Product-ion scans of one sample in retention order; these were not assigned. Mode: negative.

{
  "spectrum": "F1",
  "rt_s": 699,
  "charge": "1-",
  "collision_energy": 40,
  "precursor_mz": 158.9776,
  "mzs": [70.9977,86.9926,99.9247,102.9876,114.9875,115.9194,130.9826,131.9834,144.9985,158.9774],
  "intensities": [7,15,8,37,8,4,100,4,2,5]
}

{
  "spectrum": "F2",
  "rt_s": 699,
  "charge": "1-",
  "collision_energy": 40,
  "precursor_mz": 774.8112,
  "mzs": [78.9582,118.9649,146.9601,174.9554,276.9170,279.8680,304.9140,372.9000,434.8723,502.8596,636.6721],
  "intensities": [5,5,50,100,5,4,63,5,52,19,4]
}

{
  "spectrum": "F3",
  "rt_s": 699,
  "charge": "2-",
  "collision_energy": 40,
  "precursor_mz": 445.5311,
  "mzs": [78.9577,110.9741,135.6855,146.9599,150.9530,174.9554,178.9478,218.6352,218.6802,224.8766,240.9335,242.9421,308.9077,401.5240],
  "intensities": [21,16,9,49,29,73,56,22,11,13,22,10,100,26]
}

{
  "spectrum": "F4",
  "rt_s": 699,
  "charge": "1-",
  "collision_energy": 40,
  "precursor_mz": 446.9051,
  "mzs": [118.9649,146.9600,174.9551,218.8310,242.9430,310.9314],
  "intensities": [4,53,100,10,42,6]
}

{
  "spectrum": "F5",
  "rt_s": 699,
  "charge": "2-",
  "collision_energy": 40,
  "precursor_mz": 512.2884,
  "mzs": [78.9578,146.9600,152.9946,174.9550,218.0894,253.2169,267.2326,267.2655,268.2367,308.9059,512.2897,603.3447,757.3406,771.3662],
  "intensities": [21,4,48,7,23,64,100,4,7,10,25,6,9,7]
}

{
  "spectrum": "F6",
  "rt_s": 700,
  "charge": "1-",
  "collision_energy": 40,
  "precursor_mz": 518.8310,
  "mzs": [78.9577,110.9842,136.9312,146.9599,152.9949,164.9263,167.0108,174.9549,218.1539,253.2168,267.2321,304.9137,387.1637,450.2622],
  "intensities": [88,20,17,66,21,16,38,100,21,55,37,92,24,42]
}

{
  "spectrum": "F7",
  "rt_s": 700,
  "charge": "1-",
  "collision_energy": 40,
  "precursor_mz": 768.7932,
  "mzs": [78.9579,146.9600,162.1576,174.9550,276.9177,278.8856,304.9132,313.0309,340.3111,343.7661,388.0323,434.8705,564.8311],
  "intensities": [4,52,3,100,4,3,58,3,3,3,3,28,34]
}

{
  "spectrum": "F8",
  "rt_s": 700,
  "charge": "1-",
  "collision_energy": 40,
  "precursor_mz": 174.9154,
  "mzs": [118.9651,146.9604,160.9757],
  "intensities": [35,100,3]
}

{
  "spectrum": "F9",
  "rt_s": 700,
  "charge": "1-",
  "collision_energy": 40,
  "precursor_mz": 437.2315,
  "mzs": [78.9578,110.9842,146.9600,152.9945,164.9266,167.0107,174.9550,176.9591,267.2322,268.2364,269.2115,269.2423,304.9145,306.9147],
  "intensities": [35,14,37,26,28,13,49,11,38,43,33,100,19,33]
}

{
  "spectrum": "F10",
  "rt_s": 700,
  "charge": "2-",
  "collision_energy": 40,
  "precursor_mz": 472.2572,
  "mzs": [78.9583,116.0566,152.9950,165.3081,168.7443,182.2401,186.1966,218.1040,218.1289,227.2003,254.5176,303.4518,343.6352,778.0638],
  "intensities": [11,10,26,9,10,9,12,23,100,74,11,10,9,14]
}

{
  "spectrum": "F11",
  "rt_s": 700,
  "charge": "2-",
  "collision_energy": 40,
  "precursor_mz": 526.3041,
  "mzs": [78.9579,115.9197,146.9604,152.9944,174.9550,191.9448,220.7316,267.2332,295.2637,304.9143,321.9032,332.8536,390.8572,526.3074],
  "intensities": [51,30,47,78,100,29,39,91,81,29,33,37,60,83]
}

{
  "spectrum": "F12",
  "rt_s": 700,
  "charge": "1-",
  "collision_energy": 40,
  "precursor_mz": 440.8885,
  "mzs": [118.9650,146.9601,160.9752,174.9552,304.9137],
  "intensities": [8,69,3,100,92]
}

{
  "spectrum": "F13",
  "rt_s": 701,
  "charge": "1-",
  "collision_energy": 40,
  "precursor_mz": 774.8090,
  "mzs": [146.9601,174.9551,217.8095,304.9137,314.8170,386.7244,434.8716,466.2579,502.8604,570.8408],
  "intensities": [55,100,65,54,5,6,59,5,18,7]
}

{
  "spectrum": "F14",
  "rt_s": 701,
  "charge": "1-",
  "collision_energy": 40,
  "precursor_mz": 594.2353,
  "mzs": [78.9578,115.9198,146.9598,152.9944,164.9264,174.9556,196.0371,279.2332,280.2356,298.0002,304.9140,387.1635,390.8608,548.2327],
  "intensities": [100,18,24,48,49,49,58,24,19,44,20,35,29,77]
}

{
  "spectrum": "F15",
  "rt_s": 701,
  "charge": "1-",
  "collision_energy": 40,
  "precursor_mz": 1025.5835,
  "mzs": [78.9578,96.9682,146.9604,152.9947,174.9557,223.7632,223.7859,253.2170,267.2329,268.2364,560.2950,993.5622,994.5691,1025.5881],
  "intensities": [90,11,6,100,6,4,6,27,46,4,11,39,4,12]
}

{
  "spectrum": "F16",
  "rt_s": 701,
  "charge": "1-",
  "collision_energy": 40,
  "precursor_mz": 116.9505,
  "mzs": [99.9246,100.9247,101.9226],
  "intensities": [100,25,3]
}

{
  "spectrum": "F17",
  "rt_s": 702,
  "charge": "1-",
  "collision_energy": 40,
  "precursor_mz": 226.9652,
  "mzs": [70.9975,86.9924,102.9875,110.9743,114.9874,130.9824,131.9835,142.9911,158.9775,159.9786],
  "intensities": [7,12,14,2,18,89,5,3,100,3]
}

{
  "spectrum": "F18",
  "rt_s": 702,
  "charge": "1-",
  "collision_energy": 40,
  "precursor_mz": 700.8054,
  "mzs": [78.0886,118.9652,146.9601,174.9552,217.9279,266.7178,304.9137,434.8718,564.8283,612.2017],
  "intensities": [3,5,56,100,26,2,51,31,26,2]
}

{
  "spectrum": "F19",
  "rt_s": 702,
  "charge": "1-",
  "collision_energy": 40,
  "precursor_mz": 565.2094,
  "mzs": [78.9577,110.9840,118.9649,146.9600,164.9263,167.0106,174.9552,217.9625,217.9898,268.9743,304.9137,387.1596,434.8715,519.2038],
  "intensities": [23,7,6,62,14,18,100,8,8,14,68,12,30,26]
}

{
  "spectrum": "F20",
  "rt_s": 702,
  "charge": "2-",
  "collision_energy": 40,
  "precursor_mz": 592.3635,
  "mzs": [146.9603,152.9947,174.9552,218.0788,279.1974,279.2326,280.2363,295.2623,296.2676,304.9138,320.8861,415.2250,524.3085,592.3644],
  "intensities": [16,53,36,26,4,100,9,12,29,15,6,9,36,11]
}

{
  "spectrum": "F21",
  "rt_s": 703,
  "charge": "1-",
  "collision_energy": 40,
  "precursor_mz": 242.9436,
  "mzs": [118.9651,146.9601,160.9758,174.9553,218.2427],
  "intensities": [19,76,3,100,4]
}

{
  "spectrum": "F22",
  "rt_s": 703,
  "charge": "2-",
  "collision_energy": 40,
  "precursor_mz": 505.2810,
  "mzs": [78.9578,146.9602,152.9947,164.9264,174.9552,253.2171,254.2196,267.2328,268.2365,436.8735,505.2799,603.3409,743.3324,757.3432],
  "intensities": [25,8,58,5,16,100,6,100,8,6,38,6,11,11]
}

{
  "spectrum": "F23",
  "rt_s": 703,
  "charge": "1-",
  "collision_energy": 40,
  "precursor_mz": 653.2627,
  "mzs": [78.9577,136.9308,146.9601,164.9264,174.9551,180.9211,218.1080,218.1351,236.9482,254.9580,282.9899,304.9138,310.9857,328.9955],
  "intensities": [48,34,27,29,27,45,42,31,11,14,16,19,18,100]
}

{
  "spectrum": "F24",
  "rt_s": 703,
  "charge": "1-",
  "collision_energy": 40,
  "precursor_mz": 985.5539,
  "mzs": [78.9578,96.9684,152.9949,196.0367,227.2011,267.2328,520.2678,560.2987,985.5551],
  "intensities": [67,7,100,2,26,26,18,11,26]
}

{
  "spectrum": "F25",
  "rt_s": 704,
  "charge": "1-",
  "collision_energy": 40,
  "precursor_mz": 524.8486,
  "mzs": [78.9578,146.9599,152.9948,153.9983,174.9552,218.9111,218.9386,227.0321,295.2639,296.2673,297.2695,304.9130,320.8874],
  "intensities": [21,7,35,6,11,2,3,3,37,100,5,4,4]
}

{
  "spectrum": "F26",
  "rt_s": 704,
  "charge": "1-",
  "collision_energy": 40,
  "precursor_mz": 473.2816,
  "mzs": [78.9576,140.0794,152.9948,174.9546,190.9268,200.8803,205.1591,227.2014,228.2041,268.8645,457.2510,473.2815],
  "intensities": [11,6,11,13,6,21,23,21,9,6,13,100]
}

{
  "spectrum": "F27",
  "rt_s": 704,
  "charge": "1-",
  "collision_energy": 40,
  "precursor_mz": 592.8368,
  "mzs": [78.9578,146.9603,152.9947,174.9551,217.8782,217.9049,279.2327,280.2365,295.2636,296.2669,304.9125,320.8860,415.2263,524.3077],
  "intensities": [31,19,57,42,26,9,100,14,16,26,14,9,10,31]
}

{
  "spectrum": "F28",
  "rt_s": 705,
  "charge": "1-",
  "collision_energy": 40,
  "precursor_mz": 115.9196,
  "mzs": [99.9246,100.9246,115.9197],
  "intensities": [31,2,100]
}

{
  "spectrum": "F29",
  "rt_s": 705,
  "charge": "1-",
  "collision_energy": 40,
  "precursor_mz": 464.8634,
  "mzs": [78.9578,140.0107,196.0376,267.2329,268.2363,295.2651,296.2670],
  "intensities": [10,3,5,100,9,2,9]
}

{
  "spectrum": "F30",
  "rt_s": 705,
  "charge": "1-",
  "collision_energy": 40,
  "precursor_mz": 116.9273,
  "mzs": [99.9245,100.9247,116.9276],
  "intensities": [19,4,100]
}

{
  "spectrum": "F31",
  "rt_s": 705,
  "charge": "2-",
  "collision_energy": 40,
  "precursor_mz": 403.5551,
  "mzs": [78.9578,96.9685,130.9430,134.0461,152.9947,158.9242,174.9554,211.0014,267.2325,268.2369,303.4550,336.0302,403.5551,728.1562],
  "intensities": [100,7,7,34,14,10,8,5,77,6,4,6,10,7]
}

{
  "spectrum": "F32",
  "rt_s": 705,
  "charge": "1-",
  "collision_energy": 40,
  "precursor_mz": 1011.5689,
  "mzs": [78.9578,96.9684,150.9791,152.9948,171.0054,253.2171,267.2327,546.2833,560.2991,589.3284,1011.5710],
  "intensities": [72,7,2,100,3,28,27,17,13,3,30]
}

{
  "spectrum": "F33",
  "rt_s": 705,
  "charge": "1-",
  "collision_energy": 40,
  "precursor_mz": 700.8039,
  "mzs": [78.9578,118.9651,146.9599,174.9551,248.9215,249.7516,304.9136,348.0874,418.8926,434.8712,499.2550,564.8307,621.2769,694.6011],
  "intensities": [3,5,61,100,3,2,58,2,3,35,2,31,2,4]
}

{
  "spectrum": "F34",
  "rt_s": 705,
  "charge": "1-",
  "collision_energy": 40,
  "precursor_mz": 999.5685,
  "mzs": [78.9577,96.9680,146.9612,152.9947,171.0054,174.9553,227.2010,228.2044,267.2326,533.2782,744.5850,967.5433,968.5547,999.5673],
  "intensities": [100,11,4,98,2,6,35,3,30,2,2,44,5,4]
}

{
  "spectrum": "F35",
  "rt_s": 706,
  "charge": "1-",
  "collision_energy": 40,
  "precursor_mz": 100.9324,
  "mzs": [85.9996,100.9323],
  "intensities": [3,100]
}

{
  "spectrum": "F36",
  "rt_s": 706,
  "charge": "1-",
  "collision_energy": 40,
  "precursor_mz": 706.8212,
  "mzs": [78.9576,118.9654,146.9601,174.9551,217.8387,227.7632,276.9202,282.8857,304.9134,304.9490,434.8715,455.0840,502.8582,669.1639],
  "intensities": [3,3,49,100,31,3,3,3,50,4,60,3,12,3]
}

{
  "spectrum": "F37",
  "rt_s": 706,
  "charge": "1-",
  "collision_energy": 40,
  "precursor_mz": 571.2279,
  "mzs": [118.9648,146.9601,174.9552,220.0609,267.2322,304.9137,366.9058,434.8712,435.2510,435.8768,503.2375],
  "intensities": [6,56,100,2,7,61,3,51,3,3,2]
}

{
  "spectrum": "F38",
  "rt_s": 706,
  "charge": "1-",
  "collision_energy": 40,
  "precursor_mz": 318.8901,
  "mzs": [100.9523,118.8985,118.9655,144.9424,144.9570,146.9602,160.9763,161.1404,174.9551,220.7618,238.8735,239.8694,278.9877],
  "intensities": [9,13,15,11,6,62,8,5,100,13,7,6,10]
}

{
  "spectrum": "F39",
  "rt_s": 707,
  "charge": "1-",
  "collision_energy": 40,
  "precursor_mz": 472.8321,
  "mzs": [78.9578,102.9475,133.1583,146.9593,152.9951,200.8809,205.1597,227.2008,300.3098,336.8584,425.4364],
  "intensities": [14,16,9,10,18,21,14,100,9,13,10]
}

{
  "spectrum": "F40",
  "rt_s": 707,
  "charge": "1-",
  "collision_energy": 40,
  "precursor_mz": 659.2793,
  "mzs": [78.9578,146.9603,152.9950,167.0098,174.9552,219.7808,219.8069,225.8996,253.2172,255.2323,295.2639,304.9119,382.8336,523.3038],
  "intensities": [28,13,16,8,22,12,21,5,100,32,55,7,6,38]
}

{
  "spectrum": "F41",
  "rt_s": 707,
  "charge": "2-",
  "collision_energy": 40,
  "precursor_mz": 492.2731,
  "mzs": [78.9577,152.9947,164.9262,196.0372,218.7405,227.2010,228.2046,267.2327,268.2361,295.2637,424.2476,492.2705,717.3146,757.3438],
  "intensities": [25,60,4,5,6,81,5,100,6,14,6,74,8,6]
}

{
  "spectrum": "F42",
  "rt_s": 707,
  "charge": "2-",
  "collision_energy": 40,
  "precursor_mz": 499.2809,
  "mzs": [78.9578,146.9604,152.9947,164.9262,174.9549,219.1504,219.1774,227.2011,267.2327,268.2368,294.8845,304.9126,499.2802,731.3320],
  "intensities": [30,11,78,36,27,12,8,100,99,9,35,22,64,12]
}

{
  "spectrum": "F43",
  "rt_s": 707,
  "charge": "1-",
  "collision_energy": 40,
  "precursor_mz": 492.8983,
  "mzs": [78.9578,140.0104,152.9947,164.9261,174.9551,196.0372,227.2011,228.2047,267.2328,268.2363,288.9349,294.8852,295.2632,424.2487],
  "intensities": [44,4,70,7,6,5,84,10,100,15,6,6,12,4]
}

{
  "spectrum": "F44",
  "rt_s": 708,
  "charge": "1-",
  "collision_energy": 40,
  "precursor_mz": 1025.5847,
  "mzs": [78.9578,96.9684,152.9947,174.9548,253.2165,254.2203,267.2323,268.2341,304.9145,560.2925,572.3049,993.5589,994.5780,1025.5786],
  "intensities": [92,9,100,5,30,4,52,5,4,10,4,50,7,11]
}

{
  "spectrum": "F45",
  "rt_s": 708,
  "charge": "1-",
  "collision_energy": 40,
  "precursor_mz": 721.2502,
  "mzs": [78.9577,136.9307,146.9599,164.9260,174.9553,180.9209,217.9391,217.9651,236.9467,304.9355,310.9873,328.9955,378.9720,629.2437],
  "intensities": [53,34,20,29,49,48,100,38,61,43,19,27,18,27]
}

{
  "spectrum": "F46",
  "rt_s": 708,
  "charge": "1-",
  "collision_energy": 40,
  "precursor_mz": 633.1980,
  "mzs": [78.9578,118.9650,146.9599,164.9261,167.0110,174.9551,227.2005,304.9136,387.1601,434.8706,496.8656,519.2051,564.8279,587.1913],
  "intensities": [8,4,57,6,5,100,4,58,4,42,6,9,10,4]
}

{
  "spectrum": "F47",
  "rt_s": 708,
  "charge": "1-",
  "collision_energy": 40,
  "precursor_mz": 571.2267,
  "mzs": [118.9648,146.9600,174.9552,217.9021,267.2328,304.9136,366.9073,434.8712,435.2522,435.8768],
  "intensities": [5,58,100,3,8,58,2,50,2,3]
}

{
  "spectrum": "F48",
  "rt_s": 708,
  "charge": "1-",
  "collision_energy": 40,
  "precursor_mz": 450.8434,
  "mzs": [78.9577,118.9647,140.0108,146.9601,152.9948,174.9551,196.0374,220.0713,248.9246,253.2171,254.2203,281.2487,282.2514,304.9139],
  "intensities": [16,10,4,65,6,85,6,9,4,100,9,7,19,59]
}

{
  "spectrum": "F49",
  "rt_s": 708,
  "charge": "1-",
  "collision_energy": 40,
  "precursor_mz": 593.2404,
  "mzs": [78.9578,136.9310,146.9603,152.9951,164.9260,167.0103,174.9551,268.9748,279.2324,280.2366,304.9133,415.1888,525.3135,547.2360],
  "intensities": [100,19,38,49,45,49,81,48,74,27,31,39,21,81]
}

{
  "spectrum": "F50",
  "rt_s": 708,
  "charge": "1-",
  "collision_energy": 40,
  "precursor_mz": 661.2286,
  "mzs": [78.9577,110.9837,146.9603,164.9260,167.0100,174.9550,253.2163,254.2204,268.9734,296.9685,304.9138,415.1920,425.2221,547.2354],
  "intensities": [53,17,61,33,30,100,34,23,18,17,19,34,16,65]
}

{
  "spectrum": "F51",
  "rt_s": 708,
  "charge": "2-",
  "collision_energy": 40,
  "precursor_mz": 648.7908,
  "mzs": [146.9601,152.9947,164.9260,167.0103,171.0056,174.9551,217.6807,217.7062,267.2327,295.2657,304.9134,397.1909,421.2378,434.8708],
  "intensities": [56,76,13,11,44,100,44,9,15,7,47,18,12,51]
}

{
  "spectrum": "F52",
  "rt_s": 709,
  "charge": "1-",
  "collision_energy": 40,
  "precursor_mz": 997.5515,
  "mzs": [78.9577,118.9654,146.9598,150.8351,152.9946,174.9554,227.2012,267.2327,304.0602,304.9150,532.2674,533.2743,572.2999,698.6246],
  "intensities": [48,6,13,5,46,12,70,61,5,6,100,7,67,5]
}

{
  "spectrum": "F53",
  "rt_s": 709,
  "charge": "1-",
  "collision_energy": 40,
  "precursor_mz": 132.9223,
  "mzs": [100.9322,115.9195,116.9196,117.9171,132.9223],
  "intensities": [7,100,8,4,11]
}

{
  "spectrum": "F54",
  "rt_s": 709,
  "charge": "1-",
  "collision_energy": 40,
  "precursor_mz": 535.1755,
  "mzs": [62.0365,78.9578,146.9599,152.9949,162.9520,167.0109,174.9552,267.2309,302.8438,330.8405,398.8275,491.1866,535.1774],
  "intensities": [11,100,30,44,11,28,44,16,14,54,21,48,23]
}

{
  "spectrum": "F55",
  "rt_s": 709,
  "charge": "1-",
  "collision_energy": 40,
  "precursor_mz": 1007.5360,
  "mzs": [78.9578,96.9683,146.9603,152.9947,174.9552,196.0374,219.0695,219.0963,227.2012,267.2326,517.4700,520.2654,621.3502,1007.5360],
  "intensities": [54,4,5,100,5,6,11,9,36,34,3,4,3,38]
}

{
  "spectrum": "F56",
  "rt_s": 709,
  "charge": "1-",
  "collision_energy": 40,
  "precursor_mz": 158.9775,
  "mzs": [70.9976,86.9925,99.9246,102.9874,114.9873,115.9192,130.9825,131.9834,144.9978,158.9774],
  "intensities": [8,13,7,36,8,4,100,4,2,6]
}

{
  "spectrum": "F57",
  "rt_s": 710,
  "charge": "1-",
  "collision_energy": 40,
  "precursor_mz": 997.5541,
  "mzs": [78.9578,152.9947,174.9550,217.9314,217.9576,227.2010,267.2329,293.3479,532.2670,533.2759,572.2998,573.3054,701.5688,750.3901],
  "intensities": [59,57,8,44,9,81,67,5,100,7,75,8,6,5]
}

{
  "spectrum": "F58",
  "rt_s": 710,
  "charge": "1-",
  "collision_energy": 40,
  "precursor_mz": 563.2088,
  "mzs": [78.9578,110.9840,152.9947,166.9224,167.0106,174.9550,208.9303,217.9292,227.2011,267.2322,295.2638,426.8420,519.2181,563.2107],
  "intensities": [100,25,34,17,15,11,8,15,21,13,12,12,27,28]
}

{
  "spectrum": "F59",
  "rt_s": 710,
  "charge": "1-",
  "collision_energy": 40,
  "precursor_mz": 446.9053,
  "mzs": [78.9579,92.9190,118.9652,136.9083,136.9306,146.9602,164.9256,174.9553,218.8416,242.9434,310.8566,310.9300,415.1946],
  "intensities": [3,3,5,5,3,45,3,100,18,43,4,6,6]
}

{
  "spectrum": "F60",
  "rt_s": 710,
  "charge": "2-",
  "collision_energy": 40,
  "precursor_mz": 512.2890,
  "mzs": [78.9578,152.9950,174.9555,218.1640,253.2172,254.2207,267.2329,268.2365,284.2684,307.9135,512.2897,603.3459,757.3516,771.3568],
  "intensities": [25,54,8,24,72,6,100,8,3,3,30,3,13,10]
}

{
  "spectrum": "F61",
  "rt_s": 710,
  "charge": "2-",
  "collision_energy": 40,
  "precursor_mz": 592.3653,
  "mzs": [110.9841,146.9598,152.9946,164.9259,167.0105,174.9550,268.9746,279.2325,295.2638,296.2672,320.8864,415.1886,524.3074,547.2354],
  "intensities": [12,12,49,24,36,41,29,64,28,48,12,36,63,100]
}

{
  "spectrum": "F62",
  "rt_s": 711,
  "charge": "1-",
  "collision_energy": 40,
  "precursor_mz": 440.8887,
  "mzs": [118.9649,146.9601,160.9759,174.9552,304.9137],
  "intensities": [7,71,2,100,96]
}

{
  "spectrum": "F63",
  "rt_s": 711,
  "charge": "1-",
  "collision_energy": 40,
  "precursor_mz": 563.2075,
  "mzs": [78.9578,110.9840,152.9949,166.9224,167.0106,174.9555,227.2005,267.2337,295.2639,296.8855,426.8410,461.1756,519.2184,563.2109],
  "intensities": [100,15,36,11,24,11,19,9,8,6,9,7,41,44]
}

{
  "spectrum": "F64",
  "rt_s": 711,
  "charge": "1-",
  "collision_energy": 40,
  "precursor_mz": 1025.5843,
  "mzs": [78.9578,96.9684,152.9947,174.9560,253.2171,267.2324,400.3391,560.2986,993.5609,994.5664,1025.5825],
  "intensities": [88,7,100,4,33,44,3,9,44,5,11]
}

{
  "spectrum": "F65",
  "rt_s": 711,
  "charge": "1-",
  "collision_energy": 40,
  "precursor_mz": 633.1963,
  "mzs": [78.9577,110.9839,118.9654,146.9600,164.9249,167.0102,174.9551,227.2003,304.9135,387.1621,434.8719,496.8622,519.2052,564.8322],
  "intensities": [9,3,4,53,4,7,100,4,60,5,38,5,7,11]
}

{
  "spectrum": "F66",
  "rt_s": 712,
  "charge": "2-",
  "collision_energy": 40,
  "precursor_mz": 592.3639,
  "mzs": [110.9839,152.9947,164.9261,167.0105,174.9554,194.9367,217.9541,268.9746,279.2325,295.2635,296.2673,415.1913,524.3079,547.2353],
  "intensities": [12,23,24,34,21,12,16,35,39,14,21,41,23,100]
}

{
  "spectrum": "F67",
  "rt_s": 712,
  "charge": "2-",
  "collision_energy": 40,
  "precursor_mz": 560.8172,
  "mzs": [78.9577,136.9312,146.9602,152.9948,164.9262,174.9552,217.9329,267.2322,278.9143,288.9353,294.8851,295.2646,304.9147,424.8433],
  "intensities": [72,28,26,52,100,83,26,42,37,23,69,27,24,59]
}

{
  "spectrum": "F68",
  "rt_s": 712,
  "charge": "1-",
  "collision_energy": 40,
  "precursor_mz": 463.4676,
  "mzs": [78.9578,110.9838,185.0210,295.2643,296.2672],
  "intensities": [3,3,3,100,6]
}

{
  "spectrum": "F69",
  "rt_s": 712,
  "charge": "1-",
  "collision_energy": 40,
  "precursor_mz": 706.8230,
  "mzs": [62.0476,78.9576,146.9598,164.9268,174.9550,242.7777,304.9142,370.4225,434.8705,502.8622],
  "intensities": [5,5,55,7,100,5,57,5,73,11]
}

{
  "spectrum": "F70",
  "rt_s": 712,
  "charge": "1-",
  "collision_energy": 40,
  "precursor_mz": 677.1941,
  "mzs": [78.9578,110.9839,146.9600,152.9949,164.9262,167.0106,174.9552,218.1363,218.1634,296.9681,395.2106,398.9336,425.2207,677.1942],
  "intensities": [56,18,39,14,48,37,37,21,28,21,15,15,41,100]
}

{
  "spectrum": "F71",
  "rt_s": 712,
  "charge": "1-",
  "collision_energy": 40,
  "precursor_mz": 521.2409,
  "mzs": [78.9579,110.9842,115.9191,146.9602,152.9951,174.9552,218.1457,253.2168,267.2343,295.2639,304.9144,353.2238,463.2818,521.2396],
  "intensities": [23,7,6,21,11,24,15,6,9,100,27,6,20,47]
}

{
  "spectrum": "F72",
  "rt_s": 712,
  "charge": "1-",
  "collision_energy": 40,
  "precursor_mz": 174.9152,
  "mzs": [118.9650,146.9603,160.9757],
  "intensities": [34,100,3]
}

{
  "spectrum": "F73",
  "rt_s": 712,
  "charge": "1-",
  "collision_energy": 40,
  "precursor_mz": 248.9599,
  "mzs": [79.9564,92.9191,99.9244,112.9844,115.9198,116.9278,118.9263,136.9088,180.8989,180.9727,220.9355,228.9879],
  "intensities": [3,6,2,100,8,2,5,8,5,3,8,8]
}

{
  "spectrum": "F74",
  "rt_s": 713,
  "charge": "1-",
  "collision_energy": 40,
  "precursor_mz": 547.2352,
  "mzs": [62.9629,78.9579,110.9840,136.9310,164.9262,167.0106,194.9370,218.0018,250.9640,268.9744,295.2641,415.1928,459.1807,547.2357],
  "intensities": [6,86,30,20,30,55,10,5,12,14,15,42,5,100]
}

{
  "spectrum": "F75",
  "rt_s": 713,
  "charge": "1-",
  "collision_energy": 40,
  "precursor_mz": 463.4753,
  "mzs": [78.9579,110.9841,185.0211,295.2646,296.2673],
  "intensities": [3,2,3,100,7]
}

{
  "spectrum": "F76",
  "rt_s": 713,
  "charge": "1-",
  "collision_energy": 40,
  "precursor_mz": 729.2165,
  "mzs": [78.9577,118.9652,146.9595,164.9255,167.0103,174.9554,218.8240,218.8510,268.9748,296.9695,415.1928,425.2230,547.2337,615.2231],
  "intensities": [91,32,83,68,83,96,54,41,34,32,64,47,96,100]
}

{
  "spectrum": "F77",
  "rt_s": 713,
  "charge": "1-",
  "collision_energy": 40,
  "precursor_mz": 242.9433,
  "mzs": [118.9650,146.9602,160.9758,174.9553],
  "intensities": [18,77,3,100]
}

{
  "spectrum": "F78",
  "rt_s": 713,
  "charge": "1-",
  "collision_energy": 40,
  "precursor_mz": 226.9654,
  "mzs": [70.9982,86.9930,92.9948,102.9874,110.9749,114.9874,130.9825,142.9922,150.9152,158.9776,159.9799,162.9987,177.9024,191.9191],
  "intensities": [9,12,5,16,8,21,96,11,9,100,6,9,4,4]
}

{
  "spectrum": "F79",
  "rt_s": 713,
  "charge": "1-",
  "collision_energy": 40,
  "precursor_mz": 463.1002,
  "mzs": [78.9578,110.9841,185.0215,295.2643],
  "intensities": [2,2,2,100]
}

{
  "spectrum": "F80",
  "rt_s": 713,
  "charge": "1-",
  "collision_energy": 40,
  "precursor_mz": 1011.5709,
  "mzs": [78.9578,96.9685,152.9948,167.0099,216.8982,253.2173,267.2329,302.9353,408.9968,496.8635,546.2836,560.2982,687.2585,1011.5713],
  "intensities": [74,5,100,3,5,28,28,8,7,3,15,14,9,34]
}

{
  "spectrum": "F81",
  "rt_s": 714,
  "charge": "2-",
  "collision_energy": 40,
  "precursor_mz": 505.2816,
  "mzs": [78.9577,146.9599,152.9948,164.9254,174.9552,253.2171,254.2206,267.2329,304.9141,306.9163,436.8741,505.2821,743.3305,757.3521],
  "intensities": [31,10,57,6,21,100,6,100,8,6,9,34,14,10]
}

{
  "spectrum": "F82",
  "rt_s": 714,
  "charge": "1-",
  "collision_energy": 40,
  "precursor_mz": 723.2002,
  "mzs": [78.9576,110.9844,118.9647,146.9602,164.9258,167.0106,174.9552,282.8881,296.9699,304.9133,392.7926,425.2203,486.9226,677.1960],
  "intensities": [35,9,12,65,30,24,98,10,11,55,9,37,11,100]
}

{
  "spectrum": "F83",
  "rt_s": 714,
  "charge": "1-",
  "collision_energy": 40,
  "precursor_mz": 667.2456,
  "mzs": [78.9579,110.9846,112.9845,136.9312,146.9603,154.8973,164.9266,167.0110,174.9551,295.2639,295.2994,415.1944,463.2826,531.2645],
  "intensities": [17,7,15,10,7,6,7,8,8,100,7,12,43,22]
}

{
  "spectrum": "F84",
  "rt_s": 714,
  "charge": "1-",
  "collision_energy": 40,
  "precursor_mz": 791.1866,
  "mzs": [78.9581,118.9655,146.9603,164.9260,167.0104,174.9553,194.9372,296.9703,304.9150,366.9064,425.2219,677.1891,695.1230],
  "intensities": [25,20,61,24,26,100,11,20,46,16,24,98,18]
}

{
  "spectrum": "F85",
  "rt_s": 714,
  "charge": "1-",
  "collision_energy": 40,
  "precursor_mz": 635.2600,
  "mzs": [78.9578,146.9601,152.9950,164.9262,171.0054,172.8290,174.9557,178.1197,224.8660,253.2159,304.9142,407.2195,465.1800,635.2598],
  "intensities": [100,20,62,14,47,6,31,6,6,7,17,13,7,35]
}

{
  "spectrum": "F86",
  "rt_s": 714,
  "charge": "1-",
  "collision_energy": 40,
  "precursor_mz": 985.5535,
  "mzs": [78.9578,96.9684,152.9948,196.0377,219.1281,227.2009,267.2328,520.2673,560.2983,985.5551],
  "intensities": [74,6,100,2,5,26,24,19,13,30]
}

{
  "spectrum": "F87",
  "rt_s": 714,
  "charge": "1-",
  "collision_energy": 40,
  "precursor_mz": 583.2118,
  "mzs": [78.9577,146.9603,154.8973,164.9265,167.0101,170.8926,174.9553,184.9082,240.9342,242.9439,258.9452,415.1943,449.1575,537.2065],
  "intensities": [50,26,100,13,12,22,59,43,54,15,57,12,21,54]
}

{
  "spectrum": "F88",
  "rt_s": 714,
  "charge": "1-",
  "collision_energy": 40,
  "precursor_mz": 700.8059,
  "mzs": [78.9575,118.9652,146.9602,174.9549,261.7327,290.9727,304.9135,401.7890,434.8713,564.2120,564.7422,564.8300,640.7937,647.3229],
  "intensities": [13,6,64,100,6,6,50,6,32,7,5,32,6,5]
}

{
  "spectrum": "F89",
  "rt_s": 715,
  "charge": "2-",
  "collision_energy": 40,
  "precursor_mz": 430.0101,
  "mzs": [78.9578,136.9316,146.9599,152.9951,164.9261,174.9553,218.7543,218.7974,224.8766,294.8855,304.9134,424.1064,736.8011,781.0632],
  "intensities": [100,10,12,10,32,20,11,16,7,28,7,6,5,8]
}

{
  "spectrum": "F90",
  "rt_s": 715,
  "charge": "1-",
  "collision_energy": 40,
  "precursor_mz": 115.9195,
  "mzs": [99.9245,100.9246,115.9196],
  "intensities": [36,1,100]
}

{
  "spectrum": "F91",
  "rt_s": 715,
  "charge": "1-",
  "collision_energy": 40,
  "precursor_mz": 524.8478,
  "mzs": [78.9578,146.9599,152.9948,153.9981,174.9550,219.0925,219.1196,227.2018,242.9430,295.2642,296.2672,296.3044,304.9141,320.8842],
  "intensities": [28,19,34,6,48,17,5,5,5,35,100,5,13,11]
}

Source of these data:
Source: Edwardsiella tarda
MS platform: Agilent 6470A
This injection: treatment: control (no arginine); medium: M9 minimal medium; strain: ATCC 15947; time: 5 h; material: Bacterial cells; chromatography: Normal phase; Agilent ZORBAX Eclipse Plus C18 (100 x 2.1 mm, 3.5 µm)
Study: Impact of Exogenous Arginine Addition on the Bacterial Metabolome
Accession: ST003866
